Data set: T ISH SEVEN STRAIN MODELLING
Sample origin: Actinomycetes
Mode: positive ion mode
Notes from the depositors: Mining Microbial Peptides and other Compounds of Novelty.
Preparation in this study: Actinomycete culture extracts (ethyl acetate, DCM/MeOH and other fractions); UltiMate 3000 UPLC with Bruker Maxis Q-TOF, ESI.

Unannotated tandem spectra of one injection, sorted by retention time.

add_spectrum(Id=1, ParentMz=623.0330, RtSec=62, moz=np.array([125.9894,247.9327,269.9352,289.9429,290.9288,291.9391,311.9516,331.9560,333.9484,351.9585,353.9566,373.9640,391.9745,393.9705,395.9663,413.9762,415.9711,455.9860,457.9837,475.9934,477.9899,478.9809,540.0060,541.0083,558.0162,559.0179,623.0323]), I=np.array([4.1,3.7,3.8,5.5,4.3,4.3,3.5,9.2,4.8,8.1,4.2,3.8,3.8,20.1,4.5,16.6,13.3,18.6,6.5,24.7,36.6,3.8,100.0,12.8,29.4,3.6,96.8]))

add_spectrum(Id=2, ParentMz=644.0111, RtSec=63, moz=np.array([196.9453,269.1177,274.9111,311.9580,314.9843,455.9824,468.8359,484.8756,508.9698,518.0079,537.9991,562.0058,582.0164,602.0090,603.0309,603.4577,603.9915,610.9480,635.9684,644.0097]), I=np.array([5.7,5.3,5.6,7.7,4.8,5.8,5.8,5.5,5.3,4.7,5.2,7.1,9.9,13.4,7.2,8.1,8.5,5.8,7.3,100.0]))

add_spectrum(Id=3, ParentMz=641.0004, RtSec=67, moz=np.array([164.9876,248.9076,300.8477,306.9851,337.2782,394.8924,413.2675,414.1948,475.8876,489.0622,511.0559,524.8415,582.0270,602.0244,603.0175,640.9993]), I=np.array([13.6,14.8,10.6,12.8,11.4,10.6,13.1,18.0,14.1,14.3,11.1,13.3,15.6,100.0,36.3,19.8]))

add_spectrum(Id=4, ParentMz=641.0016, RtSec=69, moz=np.array([176.0632,213.0130,269.0057,298.9989,324.1471,335.9742,355.2143,381.8856,383.1425,388.9803,433.9878,499.9827,502.8196,519.0021,538.0084,540.0153,582.0103,595.0989,602.0173,603.0249,604.0245,631.0023]), I=np.array([13.0,10.9,10.5,11.4,13.4,11.8,11.6,12.1,12.1,10.5,15.4,13.6,11.4,11.2,12.1,15.0,17.2,10.0,100.0,10.0,15.4,18.8]))

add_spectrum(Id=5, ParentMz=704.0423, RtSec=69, moz=np.array([219.0200,306.8501,325.0185,341.1414,455.9883,493.3166,594.8037,602.0186,618.7485,622.0217,644.0118,645.0231,677.9797,680.0283]), I=np.array([3.9,4.9,4.2,4.4,4.7,5.3,3.9,11.9,4.3,4.3,100.0,6.8,3.8,5.2]))

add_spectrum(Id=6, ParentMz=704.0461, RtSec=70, moz=np.array([229.0393,295.1151,368.8590,385.2658,387.0382,435.9466,440.8328,441.8577,515.0682,525.4133,542.9048,545.8793,582.0160,602.0186,644.0118,645.0095,685.9784]), I=np.array([5.2,6.9,5.6,5.3,5.0,5.6,5.5,5.0,8.9,6.0,5.7,4.8,6.0,26.4,100.0,11.8,12.7]))

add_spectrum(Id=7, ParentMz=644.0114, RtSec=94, moz=np.array([169.9504,182.9915,212.9200,255.1963,318.8113,343.8857,372.9955,401.1212,404.9779,453.9980,455.9991,457.9697,499.0048,518.0371,577.9316,582.0110,602.0229,603.0159,639.9833,644.0135]), I=np.array([7.4,5.1,7.5,8.3,5.3,6.2,7.5,6.7,5.3,6.4,8.4,7.0,5.2,9.0,5.6,5.1,51.2,8.7,6.3,100.0]))

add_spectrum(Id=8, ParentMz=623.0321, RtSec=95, moz=np.array([269.9371,287.9467,289.9435,290.9251,311.9487,331.9532,351.9596,353.9557,373.9675,393.9706,395.9686,413.9779,415.9731,455.9875,457.9806,475.9931,477.9886,478.9860,540.0051,541.0059,558.0165,559.0181,623.0308]), I=np.array([3.6,4.4,6.7,3.8,3.7,12.3,8.5,5.0,3.6,22.6,3.8,14.8,12.4,20.2,7.1,21.0,40.2,4.0,98.2,10.8,36.6,5.6,100.0]))

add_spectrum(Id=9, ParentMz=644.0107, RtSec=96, moz=np.array([207.9608,243.0906,250.9824,287.9605,312.0743,335.9905,351.0484,384.7876,388.1595,409.0408,414.9506,478.7649,501.8828,511.9241,518.0077,520.0010,538.0095,540.0227,542.0105,578.2246,582.0305,602.0186,604.0513,644.0102]), I=np.array([11.7,5.7,5.9,5.5,5.8,5.7,9.1,5.7,8.7,7.1,6.3,6.3,8.8,6.6,11.0,7.1,11.2,8.3,14.7,6.2,6.2,39.7,6.3,100.0]))

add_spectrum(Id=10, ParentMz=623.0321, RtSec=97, moz=np.array([269.9383,287.9476,289.9437,290.9250,329.9576,331.9539,333.9498,351.9599,353.9582,373.9636,393.9712,395.9691,413.9780,415.9738,455.9877,457.9837,475.9942,477.9896,478.9874,540.0068,541.0082,558.0173,559.0239,623.0321]), I=np.array([4.7,3.5,6.7,3.6,4.3,10.6,4.0,7.0,4.7,3.7,18.4,3.5,11.6,14.0,19.1,4.9,22.7,38.4,3.5,97.0,10.9,32.0,4.0,100.0]))

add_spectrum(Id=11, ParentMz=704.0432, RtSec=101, moz=np.array([219.0182,287.1600,314.9526,335.2169,435.9803,536.9515,537.9955,561.9451,562.0148,573.0231,582.0129,590.2327,602.0271,622.0253,644.0124,644.1024,645.0173,646.0225,646.2082,685.9742]), I=np.array([5.5,4.7,5.1,4.6,5.2,5.0,5.1,5.2,4.5,6.0,6.6,4.8,15.6,9.1,100.0,6.5,6.8,5.6,5.0,5.2]))

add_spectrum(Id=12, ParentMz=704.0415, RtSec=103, moz=np.array([177.0150,219.0132,321.8942,324.9466,389.2736,402.9922,417.7926,432.8675,450.0632,452.5551,455.9999,464.8207,482.7842,494.8192,505.0544,512.7618,519.9880,602.0204,603.0239,622.0148,638.9969,644.0136,644.1916,645.0123,645.9238,657.9847,665.9449,679.9786,685.9576]), I=np.array([6.2,6.2,5.2,5.4,7.4,5.2,5.7,5.5,5.3,5.4,5.3,6.0,5.5,6.7,5.2,4.6,6.3,18.8,6.7,8.7,8.3,100.0,10.1,27.1,5.6,6.1,7.1,6.2,7.3]))

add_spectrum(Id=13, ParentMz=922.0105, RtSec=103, moz=np.array([162.0612,167.0260,201.0162,225.0439,239.1294,241.0351,280.8980,299.1691,360.3583,434.3741,473.9584,500.8404,532.2213,551.2641,584.4299,622.0431,644.0165,655.0162,660.8739,705.9086,787.6547,876.9329,922.0173]), I=np.array([6.2,5.4,6.2,5.8,6.9,6.2,6.2,8.5,11.4,8.3,5.4,5.7,6.4,5.8,6.2,10.7,8.3,6.0,5.9,6.2,5.3,6.4,100.0]))

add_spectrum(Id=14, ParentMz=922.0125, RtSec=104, moz=np.array([175.0356,222.9834,298.9235,302.9600,310.9760,394.0645,494.8656,525.8888,532.9797,644.0096,711.9332,744.8304,780.7853,922.0073]), I=np.array([7.5,5.7,6.1,6.7,6.0,6.2,7.5,8.7,5.4,12.9,7.2,6.7,6.6,100.0]))

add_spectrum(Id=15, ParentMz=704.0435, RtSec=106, moz=np.array([203.0044,227.1238,294.9961,371.9670,437.0542,480.1508,537.1460,542.0215,582.0246,602.0076,602.0459,611.9608,633.1921,644.0132,645.0149]), I=np.array([5.5,7.7,5.4,10.7,6.2,6.6,6.6,5.9,11.3,10.0,8.4,7.4,6.7,100.0,37.0]))

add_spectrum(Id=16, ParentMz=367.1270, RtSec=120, moz=np.array([100.9934,124.9893,145.0174,151.0242,163.0308,181.0372,184.0473,187.0230,189.0419,191.0464,205.0408,207.0548,225.0645,233.0717,251.0799,253.9251,277.0945,278.0978,295.1087,303.1080,305.0958,321.1219,322.1332,324.3278]), I=np.array([4.4,4.0,7.9,5.9,7.5,20.1,5.5,5.8,18.8,4.1,4.9,60.3,14.5,38.8,100.0,4.3,81.2,9.8,12.2,6.3,3.9,87.5,13.0,3.5]))

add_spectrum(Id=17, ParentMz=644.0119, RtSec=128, moz=np.array([123.9968,252.9326,367.2178,398.9722,414.9594,419.7802,428.9017,430.8116,432.0900,520.0100,538.0172,562.0222,563.0136,602.0198,637.9573,644.0112]), I=np.array([8.7,5.9,5.7,5.9,6.4,6.2,6.6,5.9,5.9,6.7,11.8,5.8,14.1,56.6,5.5,100.0]))

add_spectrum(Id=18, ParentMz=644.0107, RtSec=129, moz=np.array([140.0654,280.9778,283.1526,313.0321,331.9455,394.9876,404.9714,412.9273,420.8948,435.9987,442.8360,507.0167,517.9980,539.0217,541.9970,572.0233,582.0156,599.9619,602.0245,640.9867,644.0143]), I=np.array([7.0,9.5,5.5,6.1,5.7,5.4,5.0,5.8,10.5,6.9,5.0,10.6,8.6,6.0,8.7,5.2,15.2,5.4,45.0,5.2,100.0]))

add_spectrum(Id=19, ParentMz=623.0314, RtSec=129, moz=np.array([287.9464,289.9439,290.9278,329.9595,331.9537,351.9613,353.9594,373.9631,393.9711,395.9650,413.9772,415.9748,455.9879,457.9856,475.9945,477.9902,478.9887,540.0073,541.0096,558.0177,623.0325]), I=np.array([4.3,8.0,4.9,6.0,12.6,8.1,6.0,4.8,24.4,5.3,14.3,15.4,20.5,7.3,25.0,41.4,5.0,100.0,13.0,33.8,98.7]))

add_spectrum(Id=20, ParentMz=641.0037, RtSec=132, moz=np.array([267.1125,323.1251,412.8232,457.8868,521.0233,544.1859,581.9961,602.0232,602.2474,603.0275,622.0360,622.9660,637.9800]), I=np.array([14.2,11.4,10.4,9.1,10.0,10.6,10.8,100.0,9.1,12.7,9.7,9.3,10.2]))

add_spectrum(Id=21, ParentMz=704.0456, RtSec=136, moz=np.array([156.9991,252.0555,268.8073,337.1887,341.8653,355.0080,382.9358,432.7624,463.0533,466.7697,522.0043,524.9354,587.2613,602.0142,622.0219,644.0091,645.0031,645.4238,685.9708]), I=np.array([6.9,6.1,6.0,5.0,4.7,5.2,5.0,4.8,6.4,6.1,5.0,5.1,5.2,25.3,11.9,100.0,8.4,5.3,11.9]))

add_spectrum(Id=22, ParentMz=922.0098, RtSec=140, moz=np.array([219.0186,240.9412,273.0633,299.1457,304.0016,305.1400,373.0627,390.9662,429.1322,453.9663,478.9013,622.0339,644.0077,786.8129,789.9751,922.0112]), I=np.array([6.0,6.3,6.2,7.2,7.3,8.0,5.6,6.2,7.6,5.3,12.2,13.9,10.9,5.3,5.5,100.0]))

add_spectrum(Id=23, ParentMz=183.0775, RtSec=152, moz=np.array([97.9626,100.9902,108.0682,117.0328,119.0028,119.0518,121.0049,126.0407,126.0503,131.9679,137.0135,139.0505,140.0569,141.0633,145.0182,150.0289,151.0262,155.0171,157.0128,159.0402,161.0145,161.0629,163.0260,171.0167,177.0450,179.0233,181.0379,183.0761]), I=np.array([6.7,19.7,5.5,5.7,13.1,6.7,6.8,6.2,8.6,5.9,46.0,21.7,7.0,8.6,28.3,7.2,5.0,5.2,5.5,5.8,5.9,56.9,100.0,8.7,5.8,15.6,53.8,8.7]))

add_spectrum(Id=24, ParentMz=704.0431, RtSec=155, moz=np.array([191.0289,289.1253,289.9357,328.8395,356.9992,403.8558,449.1092,456.2243,465.0408,475.0291,494.1059,512.1897,559.9892,562.0066,582.0211,602.0195,644.0120,645.0251,659.9860]), I=np.array([7.5,5.9,6.6,5.9,5.9,5.4,5.0,5.6,5.1,6.1,5.6,5.6,8.1,6.5,8.7,15.2,100.0,20.7,5.3]))

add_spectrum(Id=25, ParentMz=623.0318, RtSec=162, moz=np.array([269.9374,287.9485,289.9426,331.9539,333.9494,351.9609,353.9554,393.9710,413.9775,415.9744,455.9865,457.9839,475.9933,477.9889,478.9792,540.0064,541.0085,558.0176,559.0175,623.0313]), I=np.array([3.6,4.4,6.7,9.7,3.6,9.7,4.7,21.7,14.4,12.7,18.0,5.9,21.3,40.3,4.6,100.0,11.4,28.5,3.8,97.6]))

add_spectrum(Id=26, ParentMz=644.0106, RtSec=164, moz=np.array([191.9587,224.0989,243.9848,244.8681,248.0902,266.9701,273.8791,285.8690,289.9743,310.9012,320.1442,350.9483,360.3624,364.8870,365.9366,375.9583,379.0498,432.9966,433.8892,435.9947,455.9616,469.1960,474.0186,481.9171,495.0109,542.0100,564.9874,582.0052,582.0916,583.9744,597.9628,602.0207,603.0366,609.1338,640.9965,644.0099]), I=np.array([5.3,8.9,5.3,7.4,6.3,10.9,6.8,5.6,6.9,6.9,8.7,5.6,5.4,8.8,5.4,6.1,6.5,5.9,9.3,6.4,5.8,6.9,6.9,8.3,6.5,20.1,5.5,6.1,5.5,8.5,6.3,33.4,5.5,5.3,9.0,100.0]))

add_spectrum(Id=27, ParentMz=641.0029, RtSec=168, moz=np.array([165.0222,205.0636,211.1414,248.9754,300.9961,330.9489,364.9926,393.9634,408.9573,452.9135,457.9738,538.0073,538.9482,540.0131,542.0142,552.0555,582.0222,602.0264,603.0335,604.0331,638.3724,641.0043]), I=np.array([23.6,23.3,15.9,17.9,27.0,18.2,20.3,16.6,22.0,24.0,25.3,21.6,17.2,15.5,17.9,16.6,16.6,100.0,68.9,22.0,15.9,27.0]))

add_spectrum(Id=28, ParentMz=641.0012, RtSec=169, moz=np.array([220.9364,233.1276,237.9932,293.0089,346.9696,369.0907,381.1050,381.1403,383.1468,391.0470,399.1585,407.9971,430.1538,431.0464,433.0217,433.9736,538.0139,540.0158,579.2860,600.0858,602.0307,603.0315,622.0283,623.0109]), I=np.array([27.4,12.5,14.6,11.7,13.8,12.2,13.3,18.2,14.1,13.8,16.5,16.0,15.7,11.7,14.6,16.3,17.1,20.6,13.0,13.0,100.0,13.0,18.7,17.9]))

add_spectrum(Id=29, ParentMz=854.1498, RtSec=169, moz=np.array([202.0853,211.1475,229.0417,230.0830,233.1272,237.1148,251.1384,266.9632,274.1470,303.1321,308.0565,322.9760,337.2086,340.9617,382.8768,400.1466,431.0222,439.1663,440.0762,443.0792,451.2697,453.1359,454.9573,481.0405,496.9905,542.0009,622.0029,644.0081,645.0090,784.0357]), I=np.array([5.2,6.2,4.0,5.2,18.4,3.7,9.4,4.0,3.9,3.7,5.1,6.5,4.8,3.9,5.5,3.6,4.3,4.6,5.2,5.6,5.2,5.5,4.0,3.8,3.6,4.4,4.3,100.0,11.5,3.9]))

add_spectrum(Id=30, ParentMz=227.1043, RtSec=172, moz=np.array([100.9871,109.1000,113.0534,119.0015,137.0098,139.0499,145.0173,147.0519,155.0222,158.0889,161.0659,163.0263,163.0636,165.1046,173.0727,177.9559,180.9435,181.0377,181.9501,183.0783,187.0374,187.1084,189.0380,199.0433,199.1862,200.9157,203.0643,205.0328,205.0897,207.0533,208.0555,209.0555,210.1023,211.0886,225.0685,227.1029]), I=np.array([5.3,5.3,7.6,5.5,18.1,11.4,9.1,7.8,5.0,4.9,13.0,19.8,11.3,5.5,5.1,5.2,6.9,44.9,5.9,16.5,7.0,5.3,9.6,6.2,6.5,5.9,6.8,5.0,32.4,100.0,10.6,8.7,4.8,5.8,13.9,20.2]))

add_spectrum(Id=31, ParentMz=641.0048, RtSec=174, moz=np.array([332.9367,338.9241,348.9896,385.9628,398.8064,401.1176,446.8912,482.1985,505.8154,540.0189,546.0538,549.9648,564.7513,578.8215,602.0201,611.0372,623.9548,638.9360]), I=np.array([13.8,14.3,19.2,15.8,12.9,17.8,14.6,13.8,14.3,15.8,13.5,18.9,19.2,13.5,100.0,19.8,22.4,12.9]))

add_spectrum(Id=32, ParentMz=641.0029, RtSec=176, moz=np.array([251.0095,365.0178,403.9369,444.8658,456.0992,463.4492,500.9852,519.0302,562.0168,582.0168,602.0285,603.0286,623.3210]), I=np.array([15.6,9.9,10.1,12.5,9.4,9.4,9.2,9.6,9.0,12.9,100.0,26.9,12.9]))

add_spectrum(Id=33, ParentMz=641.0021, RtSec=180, moz=np.array([203.0838,267.9071,301.1334,349.0630,399.1118,408.9675,414.2745,414.9476,440.7965,450.9060,475.9432,478.0026,517.9905,520.0087,521.9746,536.9146,575.9119,602.0211]), I=np.array([25.0,11.8,10.8,12.5,11.8,14.0,12.3,15.9,17.1,10.6,10.4,18.3,21.7,11.1,12.0,14.9,13.5,100.0]))

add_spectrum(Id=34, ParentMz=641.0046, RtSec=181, moz=np.array([106.0218,123.9911,211.1407,270.9788,287.1461,316.8385,337.0438,341.0994,371.9703,376.2478,398.8270,432.4586,449.9780,477.9811,496.8518,581.3452,602.0275,603.0239,619.9643,638.9770,640.9972]), I=np.array([13.5,21.4,14.1,18.5,13.0,12.8,11.5,13.8,14.6,17.7,12.8,14.6,11.5,13.5,15.6,11.2,100.0,33.9,14.3,11.5,11.5]))

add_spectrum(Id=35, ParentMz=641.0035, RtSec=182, moz=np.array([231.0492,264.9553,271.9998,292.8961,312.8381,315.0027,373.2287,374.9522,404.9936,413.1473,441.9543,447.1130,455.9922,475.9991,507.1454,529.9429,546.9105,582.0212,602.0234,622.0222,637.9790,640.9953]), I=np.array([9.6,7.8,8.2,11.6,7.2,8.7,11.3,9.0,9.1,8.5,8.8,7.8,7.8,10.3,7.2,9.1,7.7,8.0,100.0,8.2,8.0,8.8]))

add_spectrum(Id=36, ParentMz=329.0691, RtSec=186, moz=np.array([105.0350,123.0771,124.0845,131.0176,132.0444,132.9978,139.0680,146.9891,150.0889,150.9804,151.0040,160.0758,164.0710,164.9961,165.9990,176.0644,182.1001,187.0309,188.0273,193.0189,196.9925,199.1407,201.0096,205.0404,211.0245,213.0213,216.0352,228.0721,229.0395,230.0404,234.0336,246.9155,267.1530,285.1670,295.0887,327.3613]), I=np.array([7.0,6.2,5.9,12.2,6.2,8.9,7.9,6.6,5.9,5.5,16.6,9.7,5.9,21.0,5.3,7.5,5.4,6.8,5.8,25.8,6.3,5.3,5.3,8.4,22.5,12.5,7.9,7.0,100.0,11.5,6.0,5.4,10.6,5.7,5.5,5.8]))

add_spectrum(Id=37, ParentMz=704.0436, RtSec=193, moz=np.array([210.0492,221.1342,237.0174,269.0089,326.9141,347.9761,388.9033,421.0382,422.9570,452.8370,469.0809,470.0508,513.8082,518.9830,558.0076,580.3917,582.0192,583.8361,588.8386,602.0215,617.9696,622.0225,623.0253,635.3098,644.0143,645.0152,685.9988,701.5091]), I=np.array([9.6,8.2,6.1,5.1,6.7,7.2,4.8,6.1,6.0,5.0,6.1,6.1,5.4,5.8,5.1,6.1,5.7,5.0,8.6,8.8,6.0,5.3,11.8,4.9,100.0,14.0,4.8,5.2]))

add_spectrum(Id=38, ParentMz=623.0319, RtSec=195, moz=np.array([269.9383,287.9498,289.9448,290.9273,291.9407,329.9577,331.9545,333.9503,351.9614,353.9567,393.9712,395.9681,413.9768,415.9727,455.9878,457.9843,475.9937,477.9896,478.9905,540.0050,541.0085,558.0174,559.0195,623.0311]), I=np.array([4.8,3.4,6.0,4.6,4.1,4.0,11.6,3.5,7.4,5.2,19.3,4.2,12.8,13.7,21.5,6.8,22.7,37.2,5.7,100.0,12.6,36.4,3.9,95.6]))

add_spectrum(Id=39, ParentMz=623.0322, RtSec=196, moz=np.array([287.9465,289.9441,290.9269,291.9408,309.9516,331.9531,333.9494,349.9651,351.9601,353.9538,373.9659,393.9701,413.9769,415.9728,455.9865,457.9829,475.9921,477.9896,478.9901,540.0063,541.0078,558.0177,559.0186,623.0320]), I=np.array([3.9,4.3,3.9,3.5,3.5,11.6,3.9,4.4,9.6,4.5,3.2,19.9,15.3,14.8,15.9,8.2,22.1,40.0,4.4,100.0,12.9,32.2,3.4,84.2]))

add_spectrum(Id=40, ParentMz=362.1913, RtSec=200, moz=np.array([133.0809,134.0902,167.0222,173.0032,174.0772,177.1081,189.0379,192.0245,196.1278,201.1312,214.0978,229.0390,242.9593,251.0994,252.0497,261.1278,263.0732,274.9966,278.0983,284.9374,299.0763,310.9825,321.1388,330.0962,343.1441,343.1690,347.1621,352.1557,359.1755,360.1829,360.2407,362.1888]), I=np.array([51.9,60.0,51.1,40.0,54.1,84.4,45.9,39.3,37.0,49.6,34.8,72.6,40.7,40.7,37.0,34.8,35.5,37.8,37.0,58.5,40.0,40.0,45.9,47.4,34.1,40.0,47.4,34.1,43.7,45.9,37.0,100.0]))
